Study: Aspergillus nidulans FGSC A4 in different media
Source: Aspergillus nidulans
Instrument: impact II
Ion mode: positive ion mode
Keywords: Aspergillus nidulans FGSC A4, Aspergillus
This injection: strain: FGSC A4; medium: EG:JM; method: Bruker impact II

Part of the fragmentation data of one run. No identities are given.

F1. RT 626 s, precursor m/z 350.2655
Mz = [304.2587,155.1018,194.1117,137.1008,271.7773,236.1252,248.1242,307.8019,299.7813,227.1974,247.0734,297.7871,289.7875,149.1282,172.9767,347.2533,309.1989,173.1299,109.0964,291.0632,233.1511,229.0557,304.1853,306.2050,163.1425,302.2443,206.9625,306.2377];
height = [1.00,0.96,0.95,0.69,0.56,0.46,0.42,0.42,0.39,0.38,0.38,0.37,0.37,0.33,0.32,0.32,0.30,0.30,0.28,0.27,0.26,0.25,0.25,0.25,0.24,0.24,0.23,0.23];

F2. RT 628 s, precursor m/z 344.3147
Mz = [283.2610,326.3043,341.2655,284.2643,340.3562,341.3606,240.2285,155.1019,340.3919,327.3075,342.2678,261.2178,341.3970,121.0957,133.0963,245.2238,135.1123,123.1114,161.1285,175.1436,243.2077,151.1070,149.1277,172.1286,163.1061,145.0972,149.0917,285.2679];
height = [1.00,0.33,0.24,0.22,0.13,0.12,0.11,0.07,0.07,0.06,0.04,0.04,0.04,0.04,0.04,0.03,0.03,0.03,0.03,0.03,0.03,0.02,0.02,0.02,0.02,0.02,0.02,0.02];

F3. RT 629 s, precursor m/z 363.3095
Mz = [320.2545,318.2377,241.2129,194.1108,321.2580,176.1388,151.0689,244.1532,147.1115,155.1004,185.0739,167.1384,208.8898,135.1102,116.0480,149.1268,262.2202,133.0792,315.1803,361.2798,236.1215,149.0896,213.0279,322.1978,194.9919,350.2905,164.8711,222.1058];
height = [1.00,0.54,0.32,0.26,0.21,0.21,0.18,0.18,0.17,0.17,0.15,0.15,0.15,0.13,0.13,0.12,0.11,0.11,0.10,0.10,0.10,0.10,0.10,0.10,0.10,0.10,0.10,0.10];

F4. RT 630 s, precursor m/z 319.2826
Mz = [255.2291,219.1705,256.2305,133.9252,233.8519,235.8472,215.8632,135.9215,172.0020,147.1104,123.1117,190.8682,298.2714,143.0806,202.8659,123.0739,274.2516,158.0066,169.0140,220.1729,121.0087,200.8559,203.1362,170.0068,154.9981,133.0944,189.8598,149.0920];
height = [1.00,0.68,0.34,0.33,0.31,0.28,0.19,0.17,0.17,0.16,0.16,0.16,0.16,0.15,0.15,0.15,0.15,0.14,0.14,0.14,0.14,0.13,0.13,0.13,0.13,0.13,0.12,0.12];

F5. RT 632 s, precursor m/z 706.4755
Mz = [291.2296,247.2022,177.1073,133.0803,205.1030,292.2327,706.4763,366.2603,165.0860,209.1134,335.2561,248.2064,221.1341,273.2191,318.2386,364.2448,175.0910,289.2489,249.1297,161.0759,178.1102,134.0849,194.1111,184.0688,350.2663,220.1263,206.1079,302.2429];
height = [1.00,0.53,0.40,0.33,0.29,0.18,0.16,0.14,0.14,0.11,0.11,0.10,0.10,0.10,0.09,0.08,0.06,0.06,0.06,0.05,0.05,0.05,0.05,0.05,0.05,0.04,0.04,0.04];

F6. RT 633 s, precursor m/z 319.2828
Mz = [255.2289,219.1719,135.9205,256.2331,233.8523,172.1276,185.9911,133.9248,157.9878,235.8479,145.0949,245.2221,213.8916,215.8610,170.0052,172.0203,133.0940,220.1729,155.9895,244.0441,172.8578,317.1190,159.0758,140.9799,251.8617,185.8903,212.8659,145.0703];
height = [1.00,0.46,0.29,0.28,0.25,0.21,0.20,0.17,0.16,0.15,0.14,0.14,0.14,0.14,0.14,0.13,0.13,0.12,0.12,0.11,0.10,0.10,0.10,0.10,0.10,0.10,0.10,0.10];

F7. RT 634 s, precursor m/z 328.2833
Mz = [215.8851,326.3762,282.2769,135.1112,240.2650,230.8608,149.1275,217.8819,121.0078,247.2389,243.8812,220.8642,284.2915,147.1111,123.1111,233.8969,202.8627,192.8689,121.0966,142.1171,232.8563,163.1429,189.8600,133.0956,265.2496,235.8912,181.1543,139.1058];
height = [1.00,0.77,0.45,0.42,0.37,0.36,0.36,0.36,0.35,0.34,0.34,0.31,0.29,0.26,0.26,0.24,0.23,0.23,0.23,0.22,0.22,0.21,0.19,0.18,0.16,0.16,0.16,0.16];

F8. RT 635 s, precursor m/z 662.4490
Mz = [291.2296,247.2024,318.2387,133.0802,177.1072,495.2663,551.3297,366.2600,302.2430,350.2658,205.1029,292.2329,336.2500,334.2334,220.1266,165.0861,459.2809,209.1133,552.3320,320.2540,221.1335,273.2184,335.2556,662.4495,194.1112,319.2425,350.2282,248.2064];
height = [1.00,0.61,0.52,0.47,0.47,0.34,0.28,0.26,0.23,0.23,0.22,0.22,0.21,0.20,0.19,0.19,0.14,0.12,0.12,0.12,0.12,0.11,0.11,0.11,0.11,0.11,0.11,0.11];

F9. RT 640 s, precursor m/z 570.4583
Mz = [133.0805,177.1076,291.2295,371.2268,247.2025,284.2928,165.0862,221.1345,403.2320,266.2814,327.1997,209.1130,372.2304,178.1105,504.5153,134.0840,283.1736,239.1450,292.2323,205.1029,505.5187,195.1180,121.0594,248.2067,529.3745,359.2057,265.1627,147.0754];
height = [1.00,0.91,0.63,0.54,0.42,0.18,0.18,0.18,0.17,0.16,0.16,0.15,0.11,0.11,0.11,0.09,0.09,0.09,0.08,0.07,0.06,0.06,0.05,0.05,0.05,0.05,0.04,0.04];

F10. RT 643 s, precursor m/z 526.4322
Mz = [133.0804,177.1073,327.2000,247.2026,291.2299,283.1727,239.1458,165.0866,221.1347,359.2050,328.2037,209.1133,178.1110,195.1185,292.2316,284.1754,147.0749,134.0833,506.5287,280.2608,121.0604,329.2071,248.2049,524.4859,265.1616,318.2390,271.1517,507.5332];
height = [1.00,0.74,0.70,0.28,0.25,0.23,0.17,0.15,0.13,0.11,0.10,0.09,0.08,0.08,0.05,0.04,0.04,0.04,0.04,0.03,0.03,0.03,0.03,0.03,0.03,0.03,0.03,0.03];

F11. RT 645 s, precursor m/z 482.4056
Mz = [283.1726,133.0803,480.5144,177.1075,223.0598,281.0492,239.1452,195.1182,207.0277,299.0592,355.0695,284.1755,247.2027,224.0610,178.1106,282.0491,266.9970,291.2292,283.0476,225.0394,315.1782,277.2133,165.0860,221.1346,225.0571,151.0911,300.0604,280.2605];
height = [1.00,0.92,0.79,0.72,0.43,0.40,0.27,0.22,0.14,0.12,0.11,0.11,0.09,0.09,0.08,0.08,0.08,0.08,0.07,0.07,0.06,0.06,0.05,0.05,0.05,0.04,0.04,0.04];

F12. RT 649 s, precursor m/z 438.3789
Mz = [133.0802,239.1454,177.1070,195.1183,151.0916,240.1494,154.1171,141.9535,134.0836,169.9998,171.1442,352.6775,227.1972,353.1783,349.1681,261.1284,221.1340,178.1108,184.0136,172.0213,252.0660,170.1126,200.1964,245.2218,182.1490,196.1214,247.2016,353.6690];
height = [1.00,0.96,0.45,0.27,0.20,0.15,0.10,0.08,0.07,0.07,0.06,0.06,0.05,0.05,0.04,0.04,0.04,0.04,0.04,0.03,0.03,0.03,0.03,0.03,0.03,0.03,0.03,0.03];

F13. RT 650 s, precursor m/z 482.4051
Mz = [480.5146,133.0802,283.1725,177.1073,291.2289,165.0859,315.1785,247.2027,195.1182,209.1137,223.0594,239.1459,281.0493,277.2132,284.1762,240.2650,121.0593,480.4551,256.2606,168.1334,279.2286,371.7969,280.2624,221.1353,178.1100,185.1608,207.0279,389.8032];
height = [1.00,0.37,0.36,0.30,0.14,0.13,0.13,0.12,0.09,0.08,0.08,0.08,0.08,0.06,0.05,0.05,0.05,0.05,0.04,0.04,0.03,0.03,0.03,0.03,0.03,0.03,0.03,0.03];

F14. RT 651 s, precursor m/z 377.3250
Mz = [332.2176,190.0820,195.1175,137.1012,133.0804,340.3554,333.2203,210.1056,284.2654,283.2612,190.1532,151.0913,251.0434,375.2462,270.2417,192.0958,255.2305,308.1968,210.0354,375.3778,374.3779,248.0711,252.0467,256.8130,155.9914,147.1135,194.1112,137.0559];
height = [1.00,0.97,0.96,0.83,0.56,0.46,0.33,0.32,0.32,0.31,0.29,0.28,0.20,0.18,0.17,0.17,0.17,0.17,0.16,0.16,0.15,0.15,0.15,0.15,0.14,0.14,0.13,0.12];

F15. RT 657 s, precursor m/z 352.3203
Mz = [204.0843,236.1228,194.1109,299.7832,116.0481,172.1104,206.9635,275.1977,121.0955,151.0912,170.0056,307.8002,248.1244,293.2066,254.8632,222.1060,164.8665,177.1588,209.1850,153.1217,135.1117,163.1427,137.1010,153.0858,191.1758,123.1119,139.0700,159.1107];
height = [1.00,0.62,0.48,0.40,0.38,0.37,0.36,0.35,0.35,0.31,0.30,0.30,0.28,0.27,0.26,0.26,0.26,0.26,0.25,0.24,0.24,0.23,0.21,0.20,0.20,0.20,0.19,0.18];

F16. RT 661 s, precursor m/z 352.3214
Mz = [149.1273,236.1214,254.8647,167.1377,227.1964,204.0836,275.1978,299.7826,317.2827,349.1800,194.1108,335.2933,177.1234,137.1022,151.1044,312.3250,177.0855,304.2581,135.1120,248.1218,163.1066,350.2307,151.0925,115.9579,289.7887,137.1271,121.0982,149.0901];
height = [1.00,0.95,0.88,0.80,0.73,0.58,0.58,0.57,0.53,0.51,0.48,0.47,0.47,0.47,0.46,0.46,0.44,0.43,0.43,0.41,0.40,0.40,0.40,0.40,0.39,0.38,0.36,0.35];

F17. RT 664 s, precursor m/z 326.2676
Mz = [282.2767,243.8808,263.2343,280.2610,245.2230,245.8767,277.2140,283.2798,265.2495,247.2383,294.2407,261.8923,264.2374,246.2265,244.8815,281.2643,284.2914,179.1386,263.8876,307.2609,275.1977,165.1589,175.1434,179.1750,163.1433,215.8856,198.1808,161.1276];
height = [1.00,0.51,0.46,0.36,0.35,0.23,0.21,0.19,0.17,0.13,0.11,0.10,0.09,0.07,0.07,0.07,0.06,0.06,0.05,0.05,0.05,0.05,0.04,0.04,0.04,0.04,0.04,0.04];

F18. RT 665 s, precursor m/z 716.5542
Mz = [177.1077,133.0802,503.3055,318.2391,221.1346,184.0679,424.4538,265.1628,296.2560,302.2413,366.2614,309.1900,194.1112,714.6496,261.2195,313.2713,504.3097,180.0961,294.2418,378.2239,352.1763,175.0921,178.1096,459.2817,134.0837,263.2343,280.2613,415.2547];
height = [1.00,1.00,0.40,0.31,0.27,0.20,0.15,0.14,0.12,0.12,0.12,0.12,0.12,0.11,0.10,0.10,0.10,0.09,0.09,0.09,0.09,0.08,0.08,0.08,0.08,0.07,0.07,0.07];

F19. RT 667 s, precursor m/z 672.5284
Mz = [177.1074,133.0805,318.2387,302.2433,459.2801,221.1336,366.2610,364.2450,350.2295,334.2339,280.2619,535.5112,350.2654,220.1261,194.1115,378.2249,332.2181,348.2492,277.2115,460.2831,348.2156,175.0914,155.1008,245.2225,415.2544,265.1609,374.3004,303.2461];
height = [1.00,0.99,0.64,0.60,0.49,0.29,0.28,0.27,0.25,0.23,0.21,0.19,0.19,0.19,0.18,0.18,0.16,0.15,0.14,0.13,0.13,0.13,0.12,0.12,0.12,0.12,0.12,0.11];

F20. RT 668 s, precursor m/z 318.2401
Mz = [256.2609,255.2293,318.2390,219.1704,257.2629,133.9254,135.1112,215.8598,256.2324,155.1017,151.1438,125.0899,135.9201,185.1266,170.0059,121.0953,139.1078,270.2386,183.9970,244.0452,279.2292,280.2624,135.0744,154.1168,171.0124,171.9975,150.1313,203.1390];
height = [1.00,0.56,0.32,0.27,0.26,0.11,0.10,0.10,0.10,0.09,0.08,0.08,0.07,0.07,0.07,0.06,0.06,0.06,0.06,0.06,0.06,0.06,0.06,0.05,0.05,0.05,0.05,0.05];

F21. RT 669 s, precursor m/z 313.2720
Mz = [256.2604,257.2646,247.2022,255.2296,135.1115,161.1268,121.0959,165.1226,270.2762,151.1057,248.2069,179.1385,155.1013,145.0961,147.1113,181.1189,275.1979,133.0952,169.1169,139.1058,293.2093,173.1280,233.8529,133.9243,258.2673,167.1029,109.0949,149.0896];
height = [1.00,0.16,0.11,0.10,0.05,0.05,0.05,0.05,0.05,0.04,0.04,0.04,0.04,0.04,0.04,0.03,0.03,0.03,0.03,0.03,0.03,0.03,0.03,0.02,0.02,0.02,0.02,0.02];

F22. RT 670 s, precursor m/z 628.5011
Mz = [318.2383,177.1075,133.0800,334.2333,415.2539,319.2418,336.2496,221.1343,195.1336,280.2610,371.2272,279.2291,332.2165,338.1970,296.2571,277.2129,220.1268,263.2344,256.2612,245.2242,302.2445,288.2498,261.2169,327.1994,309.1746,320.2530,283.1737,155.1018];
height = [1.00,0.41,0.36,0.19,0.17,0.17,0.12,0.09,0.09,0.09,0.07,0.07,0.07,0.06,0.06,0.06,0.06,0.05,0.05,0.05,0.05,0.05,0.05,0.04,0.04,0.04,0.04,0.04];

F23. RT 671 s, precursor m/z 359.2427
Mz = [318.2387,338.3408,355.2803,256.2601,316.2226,310.3086,293.2089,356.2849,321.3140,275.1985,261.2194,303.3019,339.3434,279.2289,292.2250,293.2804,311.3125,275.2719,314.2064,277.2125,219.2058,357.2596,233.2233,239.9664,232.0728,163.1423,155.1016,257.2640];
height = [1.00,0.93,0.66,0.62,0.46,0.45,0.36,0.34,0.31,0.30,0.26,0.25,0.25,0.22,0.21,0.18,0.17,0.16,0.15,0.15,0.14,0.14,0.14,0.14,0.14,0.12,0.12,0.11];

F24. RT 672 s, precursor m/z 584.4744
Mz = [133.0803,177.1073,371.2262,221.1346,256.2614,318.2382,327.1996,283.1733,372.2285,290.2070,239.1455,288.2520,283.2597,582.5647,282.2765,298.2725,134.0832,155.1013,175.0921,311.2925,581.5496,172.1283,305.2449,265.1613,194.1106,213.1100,178.1109,441.3217];
height = [1.00,0.93,0.57,0.18,0.18,0.18,0.17,0.17,0.14,0.11,0.10,0.08,0.08,0.08,0.07,0.06,0.06,0.06,0.05,0.05,0.05,0.05,0.05,0.05,0.05,0.05,0.04,0.04];

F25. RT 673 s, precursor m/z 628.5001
Mz = [318.2383,177.1074,133.0806,334.2341,319.2417,355.0684,336.2500,195.1336,332.2180,279.2299,415.2529,280.2614,221.1336,263.2354,261.2187,220.1270,155.1021,277.2133,245.2229,320.2516,335.2348,356.0688,294.2402,288.2510,296.2564,186.1439,281.0490,628.5079];
height = [1.00,0.28,0.26,0.21,0.19,0.17,0.15,0.13,0.11,0.11,0.11,0.10,0.08,0.07,0.07,0.07,0.07,0.07,0.06,0.06,0.06,0.05,0.05,0.05,0.05,0.05,0.05,0.04];

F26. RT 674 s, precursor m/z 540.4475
Mz = [256.2607,133.0802,327.1999,177.1075,282.2772,283.1726,239.1445,257.2638,283.2794,284.2925,328.2030,221.1351,311.1732,195.1186,178.1117,134.0838,280.2602,538.4980,247.2388,313.1678,245.2224,281.2654,210.1073,265.2498,261.2175,369.3344,537.5803,170.1486];
height = [1.00,0.95,0.85,0.75,0.50,0.27,0.23,0.23,0.16,0.15,0.14,0.11,0.09,0.09,0.09,0.08,0.07,0.06,0.06,0.06,0.05,0.05,0.05,0.05,0.05,0.05,0.04,0.04];

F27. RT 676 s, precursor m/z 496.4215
Mz = [283.1730,133.0804,177.1072,239.1456,494.5307,284.1755,195.1183,313.2712,494.4735,262.2499,318.7911,154.1169,134.0842,263.2345,277.2135,170.1134,268.2614,213.9615,405.2149,151.0908,363.7892,280.2613,261.2191,221.1333,298.2720,282.2778,240.1500,426.7997];
height = [1.00,0.82,0.77,0.23,0.21,0.16,0.13,0.10,0.10,0.09,0.08,0.08,0.08,0.07,0.07,0.07,0.07,0.07,0.06,0.06,0.06,0.06,0.06,0.06,0.05,0.05,0.05,0.04];

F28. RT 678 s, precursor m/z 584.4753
Mz = [256.2609,133.0802,177.1073,313.2720,371.2270,282.2760,288.2503,544.5073,304.2588,318.2389,257.2643,239.2329,221.1345,372.2310,270.2386,283.2607,327.2001,155.1010,280.2601,283.1726,261.2174,582.5638,311.2937,298.2729,263.2338,542.4927,582.5931,290.2062];
height = [1.00,0.91,0.73,0.49,0.48,0.29,0.29,0.28,0.26,0.25,0.21,0.20,0.19,0.15,0.15,0.14,0.14,0.13,0.12,0.12,0.12,0.12,0.12,0.11,0.11,0.11,0.11,0.11];

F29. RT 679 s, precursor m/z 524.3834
Mz = [327.1999,313.2721,239.2339,359.2427,479.2523,240.1256,359.7447,360.2418,387.2035,405.2147,461.2413,314.2751,282.2767,481.2486,506.5305,177.1074,360.7426,480.2558,328.2040,283.1731,242.2447,522.5229,241.1241,240.2371,389.1996,280.2608,133.0804,463.2378];
height = [1.00,0.82,0.78,0.65,0.56,0.35,0.31,0.27,0.26,0.21,0.20,0.20,0.19,0.18,0.17,0.15,0.15,0.15,0.13,0.13,0.13,0.13,0.12,0.12,0.11,0.11,0.10,0.09];

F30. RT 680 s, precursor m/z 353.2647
Mz = [339.2059,171.0137,194.1109,236.1221,341.2017,248.1226,184.0220,185.0298,142.9818,170.0064,173.0080,234.1057,340.2108,156.9989,350.2292,240.0854,222.1051,241.0943,155.9899,206.1111,186.0184,276.1554,155.1019,185.0068,137.1025,304.1865,121.0946,282.2772];
height = [1.00,0.43,0.42,0.42,0.36,0.36,0.35,0.30,0.22,0.22,0.21,0.21,0.19,0.18,0.18,0.17,0.17,0.16,0.15,0.15,0.14,0.13,0.12,0.12,0.12,0.12,0.12,0.12];
